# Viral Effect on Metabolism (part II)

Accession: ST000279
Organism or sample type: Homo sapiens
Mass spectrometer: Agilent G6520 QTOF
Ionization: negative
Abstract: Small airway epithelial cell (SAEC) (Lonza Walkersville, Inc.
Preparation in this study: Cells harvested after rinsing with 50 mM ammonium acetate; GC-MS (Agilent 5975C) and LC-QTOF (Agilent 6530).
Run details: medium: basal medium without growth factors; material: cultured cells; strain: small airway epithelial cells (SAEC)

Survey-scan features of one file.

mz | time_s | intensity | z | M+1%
552.330 | 146 | 1.4e3 | - | -
296.082 | 148 | 3.5e3 | 1 | 23
433.295 | 148 | 2.1e3 | - | -
116.963 | 148 | 1.7e3 | - | -
1094.673 | 148 | 1.6e3 | 1 | 62
1068.658 | 149 | 3.1e3 | 1 | 56
767.541 | 149 | 2.3e3 | - | -
1092.660 | 149 | 1.8e3 | 1 | 70
739.517 | 149 | 1.4e3 | - | -
1090.646 | 149 | 1.2e3 | 1 | 71
1066.642 | 150 | 3.6e3 | 1 | 56
380.077 | 150 | 2.9e3 | - | -
1064.628 | 150 | 2.1e3 | 1 | 54
720.495 | 150 | 1.9e3 | 1 | 60
1082.638 | 151 | 1.7e3 | - | -
746.529 | 151 | 1.6e3 | - | -
1038.614 | 151 | 1.2e3 | 1 | 90
744.173 | 152 | 1.3e3 | - | -
282.250 | 152 | 1.1e3 | - | -
670.480 | 153 | 2.7e3 | 1 | 46
271.083 | 154 | 1.8e3 | - | -
433.289 | 154 | 1.1e3 | - | -
660.459 | 155 | 3.4e3 | 1 | 39
1028.593 | 155 | 2.3e3 | 1 | 71
644.464 | 155 | 2.2e3 | 1 | 37
894.942 | 156 | 3.2e3 | - | -
1030.607 | 156 | 2.9e3 | 1 | 74
1070.671 | 156 | 1.3e3 | 1 | 55
1083.644 | 156 | 1.1e3 | - | -
844.945 | 157 | 4.0e3 | - | -
477.322 | 157 | 1.5e3 | - | -
732.517 | 157 | 1.1e3 | 1 | 61
1002.580 | 157 | 1.1e3 | 1 | 60
757.156 | 158 | 1.3e3 | - | -
723.182 | 158 | 1.2e3 | - | -
352.854 | 158 | 1.2e3 | - | -
744.952 | 160 | 3.9e3 | 1 | 19
380.975 | 160 | 2.8e3 | - | -
111.020 | 160 | 2.5e3 | - | -
421.048 | 160 | 1.1e3 | - | -
